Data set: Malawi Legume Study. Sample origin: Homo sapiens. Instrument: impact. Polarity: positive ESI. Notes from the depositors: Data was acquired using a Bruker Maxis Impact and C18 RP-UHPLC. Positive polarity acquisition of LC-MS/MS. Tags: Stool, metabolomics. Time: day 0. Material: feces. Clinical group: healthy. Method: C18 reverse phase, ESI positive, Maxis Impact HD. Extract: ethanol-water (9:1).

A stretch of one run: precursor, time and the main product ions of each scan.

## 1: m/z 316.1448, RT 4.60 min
96.078 (7), 105.035 (9), 149.062 (100), 150.066 (16), 180.102 (62), 196.069 (12), 233.170 (7), 240.056 (17), 258.070 (7), 303.180 (12)

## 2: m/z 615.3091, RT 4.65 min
136.926 (51), 154.935 (29), 202.084 (76), 243.939 (39), 313.152 (100), 325.154 (58), 326.150 (34), 395.224 (32), 493.194 (36), 511.203 (56)

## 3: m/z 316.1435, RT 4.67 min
105.035 (12), 134.094 (9), 149.060 (100), 166.087 (8), 180.102 (51), 222.044 (15), 240.054 (20), 242.074 (8), 258.063 (17), 303.171 (12)

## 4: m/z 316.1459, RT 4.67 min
105.034 (5), 124.078 (10), 149.060 (100), 151.067 (6), 166.086 (7), 180.104 (42), 240.058 (23), 242.077 (6), 303.172 (24), 304.180 (11)

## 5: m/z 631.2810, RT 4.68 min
142.943 (21), 240.051 (25), 303.169 (22), 311.101 (15), 347.127 (57), 349.131 (16), 365.146 (33), 381.116 (18), 571.232 (17), 631.284 (100)

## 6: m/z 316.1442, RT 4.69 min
105.033 (5), 149.060 (100), 150.064 (9), 178.048 (7), 180.101 (60), 204.036 (6), 222.047 (9), 240.061 (5), 246.162 (6), 303.172 (27)

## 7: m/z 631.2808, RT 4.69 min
254.066 (17), 303.176 (18), 329.120 (21), 347.133 (28), 348.127 (17), 359.133 (14), 362.698 (12), 365.132 (40), 366.145 (16), 631.279 (100)

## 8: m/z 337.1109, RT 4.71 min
124.076 (3), 126.098 (2), 180.103 (12), 240.055 (3), 258.070 (2), 303.137 (2), 303.168 (7), 316.142 (4), 329.122 (3), 337.106 (100)

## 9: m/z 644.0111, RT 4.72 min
111.022 (12), 154.009 (10), 177.064 (17), 215.142 (12), 327.243 (11), 337.123 (10), 499.191 (10), 561.313 (12), 602.022 (17), 644.008 (100)

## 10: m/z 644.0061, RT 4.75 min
255.213 (12), 271.118 (10), 301.080 (10), 308.664 (10), 338.908 (10), 403.183 (11), 459.520 (11), 476.353 (12), 639.988 (11), 644.009 (100)

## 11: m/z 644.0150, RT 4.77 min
179.010 (13), 181.060 (9), 194.128 (9), 325.155 (11), 339.098 (8), 406.115 (7), 552.498 (9), 561.295 (8), 611.050 (8), 644.012 (100)

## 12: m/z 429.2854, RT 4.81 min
81.074 (8), 133.102 (7), 215.047 (7), 251.002 (6), 285.161 (6), 343.215 (7), 380.279 (8), 384.903 (10), 411.505 (7), 429.280 (100)

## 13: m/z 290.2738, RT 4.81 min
122.081 (53), 145.935 (56), 165.995 (42), 187.008 (41), 194.998 (49), 205.006 (42), 210.155 (40), 220.046 (40), 242.246 (100), 288.293 (42)

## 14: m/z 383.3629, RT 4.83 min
86.097 (51), 95.085 (24), 103.042 (20), 113.055 (19), 123.115 (19), 165.161 (23), 248.951 (19), 365.344 (77), 366.359 (33), 383.360 (100)

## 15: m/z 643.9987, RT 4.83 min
137.005 (61), 272.273 (95), 357.286 (73), 375.302 (64), 393.054 (68), 503.216 (70), 513.619 (82), 530.325 (64), 534.286 (68), 642.302 (100)

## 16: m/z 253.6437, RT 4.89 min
170.084 (7), 190.091 (7), 193.048 (8), 206.092 (8), 206.113 (15), 215.201 (10), 224.125 (100), 224.985 (7), 233.132 (56), 236.131 (7)

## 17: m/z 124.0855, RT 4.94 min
83.059 (4), 106.027 (6), 108.063 (4), 124.087 (100)

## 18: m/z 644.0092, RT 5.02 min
193.959 (8), 211.945 (12), 269.144 (8), 329.975 (13), 401.895 (8), 541.323 (8), 543.419 (10), 615.687 (13), 642.320 (8), 644.013 (100)

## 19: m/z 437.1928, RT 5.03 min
84.080 (11), 121.102 (16), 156.074 (12), 356.998 (10), 379.929 (11), 387.676 (12), 402.322 (14), 415.890 (11), 435.202 (11), 437.198 (100)

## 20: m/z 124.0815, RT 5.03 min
83.059 (100)

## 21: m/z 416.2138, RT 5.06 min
91.054 (3), 119.084 (100), 120.086 (5), 135.059 (4), 135.082 (12), 149.182 (3), 162.113 (3), 184.973 (4), 325.121 (6), 397.293 (6)

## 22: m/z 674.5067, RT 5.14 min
82.943 (12), 117.088 (31), 172.058 (12), 175.138 (42), 218.997 (11), 233.179 (14), 611.102 (13), 631.322 (12), 657.472 (18), 674.513 (100)

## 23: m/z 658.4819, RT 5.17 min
115.078 (18), 117.091 (100), 118.104 (16), 175.134 (50), 233.177 (38), 291.219 (25), 349.268 (20), 386.201 (13), 425.332 (14), 449.265 (15)

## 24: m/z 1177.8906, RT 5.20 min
275.202 (2), 339.270 (3), 357.281 (100), 358.284 (24), 359.286 (4), 375.291 (9), 376.294 (2), 785.596 (31), 786.600 (16), 787.602 (5)

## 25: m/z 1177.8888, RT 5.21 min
201.162 (3), 339.271 (3), 357.281 (100), 358.285 (26), 359.287 (4), 375.291 (11), 376.294 (4), 785.597 (37), 786.600 (20), 787.599 (5)

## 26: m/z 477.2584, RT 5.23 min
379.193 (13), 395.228 (13), 400.707 (14), 413.239 (35), 431.247 (26), 432.257 (14), 449.259 (100), 450.267 (46), 467.268 (24), 477.254 (19)

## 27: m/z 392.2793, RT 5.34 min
85.029 (16), 128.062 (8), 149.098 (8), 159.080 (9), 175.119 (10), 203.180 (17), 225.163 (10), 276.957 (11), 349.009 (9), 392.283 (100)

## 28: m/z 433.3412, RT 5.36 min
126.949 (6), 141.088 (7), 187.066 (5), 192.978 (6), 319.192 (6), 384.013 (5), 384.880 (6), 401.358 (5), 403.745 (6), 433.342 (100)

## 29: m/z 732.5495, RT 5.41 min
99.991 (14), 117.092 (19), 175.133 (19), 233.177 (15), 273.123 (13), 349.257 (33), 562.769 (14), 688.060 (13), 715.530 (24), 732.542 (100)

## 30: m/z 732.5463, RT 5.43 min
99.083 (17), 117.091 (39), 175.135 (31), 227.098 (19), 256.963 (19), 460.940 (21), 643.063 (18), 715.514 (30), 716.512 (18), 732.543 (100)

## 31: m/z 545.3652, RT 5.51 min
99.081 (8), 176.991 (10), 219.022 (9), 235.132 (8), 278.114 (10), 356.258 (11), 454.880 (10), 494.518 (10), 543.324 (11), 545.367 (100)

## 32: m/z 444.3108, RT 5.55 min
81.069 (65), 136.078 (90), 226.968 (69), 297.052 (65), 308.297 (60), 353.921 (62), 438.883 (100), 442.287 (85), 442.375 (71), 444.317 (92)

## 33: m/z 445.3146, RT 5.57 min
123.044 (10), 129.077 (8), 136.078 (31), 162.114 (9), 166.061 (11), 182.080 (23), 183.084 (10), 304.029 (9), 398.313 (11), 445.314 (100)

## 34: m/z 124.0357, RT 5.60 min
89.936 (23), 90.947 (41), 105.041 (24), 107.061 (100), 124.033 (26)

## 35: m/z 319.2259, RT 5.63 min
95.087 (7), 171.052 (6), 187.011 (5), 205.004 (5), 231.101 (4), 254.196 (5), 271.151 (5), 303.030 (4), 317.203 (6), 319.225 (100)

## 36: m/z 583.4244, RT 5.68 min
208.059 (11), 293.182 (17), 311.189 (67), 312.194 (16), 329.197 (85), 330.203 (14), 347.214 (42), 348.215 (14), 558.020 (10), 583.421 (100)

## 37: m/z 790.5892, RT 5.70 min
184.076 (22), 233.177 (21), 304.139 (22), 387.243 (20), 424.522 (24), 485.246 (21), 496.238 (21), 521.091 (20), 637.189 (24), 790.591 (100)

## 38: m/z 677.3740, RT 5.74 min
101.100 (7), 109.075 (7), 285.941 (6), 300.290 (7), 321.222 (6), 365.137 (18), 506.087 (8), 515.280 (7), 594.499 (7), 677.371 (100)

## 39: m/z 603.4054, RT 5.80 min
121.084 (11), 292.148 (8), 313.266 (14), 341.330 (10), 461.110 (8), 496.914 (9), 555.279 (8), 601.242 (8), 601.341 (9), 603.403 (100)

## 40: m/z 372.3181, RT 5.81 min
85.027 (35), 86.032 (7), 144.106 (9), 161.130 (6), 245.156 (6), 282.955 (6), 305.178 (6), 313.240 (18), 347.324 (6), 372.314 (100)

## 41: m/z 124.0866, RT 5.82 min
83.060 (2), 124.087 (100)

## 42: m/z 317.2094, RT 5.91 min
84.958 (2), 105.035 (4), 111.112 (3), 149.059 (24), 150.066 (5), 256.267 (3), 257.095 (3), 260.081 (2), 263.241 (3), 317.207 (100)

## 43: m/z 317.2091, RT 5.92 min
97.103 (8), 149.061 (47), 156.991 (6), 192.026 (8), 213.978 (6), 228.152 (5), 245.987 (5), 288.965 (5), 292.947 (7), 317.207 (100)

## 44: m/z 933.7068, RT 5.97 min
319.194 (9), 337.206 (51), 338.208 (11), 343.223 (30), 355.216 (100), 356.219 (19), 373.227 (8), 635.456 (91), 636.460 (38), 637.463 (8)

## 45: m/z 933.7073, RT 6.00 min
261.101 (7), 337.206 (49), 338.208 (9), 343.223 (23), 355.216 (95), 356.220 (18), 373.227 (10), 635.456 (100), 636.460 (34), 637.461 (8)

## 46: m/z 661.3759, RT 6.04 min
179.013 (4), 256.143 (4), 301.152 (5), 316.293 (4), 343.231 (6), 345.246 (5), 377.205 (6), 636.025 (5), 658.438 (4), 661.375 (100)

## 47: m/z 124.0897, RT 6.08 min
83.061 (7), 124.087 (100)

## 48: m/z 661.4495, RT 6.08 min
283.054 (7), 341.117 (9), 343.225 (8), 351.682 (8), 355.212 (7), 381.185 (7), 394.244 (10), 564.197 (8), 620.397 (8), 661.447 (100)

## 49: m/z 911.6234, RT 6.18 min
325.151 (10), 429.970 (7), 466.348 (7), 521.417 (8), 576.431 (8), 665.354 (8), 670.526 (8), 770.260 (8), 907.674 (7), 911.622 (100)

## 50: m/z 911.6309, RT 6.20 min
104.109 (12), 399.248 (8), 424.815 (6), 429.255 (7), 459.257 (8), 474.369 (7), 656.034 (8), 737.044 (6), 907.678 (13), 911.625 (100)

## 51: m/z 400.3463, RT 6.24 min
85.027 (48), 85.105 (8), 118.085 (9), 144.102 (9), 374.962 (7), 382.317 (10), 382.341 (17), 385.258 (8), 398.326 (20), 400.343 (100)

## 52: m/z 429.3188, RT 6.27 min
115.034 (13), 133.007 (10), 166.087 (14), 208.958 (10), 294.945 (9), 311.104 (10), 391.302 (9), 426.382 (9), 427.816 (9), 429.318 (100)

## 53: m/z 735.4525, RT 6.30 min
117.095 (8), 133.083 (10), 365.202 (8), 423.809 (8), 438.726 (10), 518.075 (11), 645.750 (11), 689.447 (13), 732.539 (11), 735.451 (100)

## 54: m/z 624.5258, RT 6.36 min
323.257 (100), 324.260 (20), 325.263 (2), 540.007 (3), 622.030 (37)

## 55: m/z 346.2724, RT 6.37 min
83.086 (1), 164.077 (1), 179.141 (2), 307.198 (1), 326.286 (1), 346.271 (100)

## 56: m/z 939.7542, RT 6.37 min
321.211 (11), 339.221 (42), 340.225 (9), 345.238 (23), 357.232 (47), 358.237 (8), 375.242 (23), 639.488 (100), 640.492 (43), 641.496 (7)

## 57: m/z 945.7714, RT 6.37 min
339.221 (4), 340.224 (3), 345.238 (100), 346.243 (20), 357.229 (4), 640.489 (5), 641.495 (9), 642.491 (3), 645.504 (18), 646.508 (7)

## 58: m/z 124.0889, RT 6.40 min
81.068 (4), 100.022 (4), 107.059 (3), 124.088 (100)

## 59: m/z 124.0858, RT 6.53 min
123.092 (19), 124.021 (2), 124.039 (2), 124.061 (2), 124.086 (100)

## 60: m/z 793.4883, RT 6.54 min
184.076 (12), 283.924 (9), 287.130 (8), 303.176 (10), 325.153 (9), 455.275 (9), 747.509 (15), 748.499 (13), 789.486 (10), 793.497 (100)
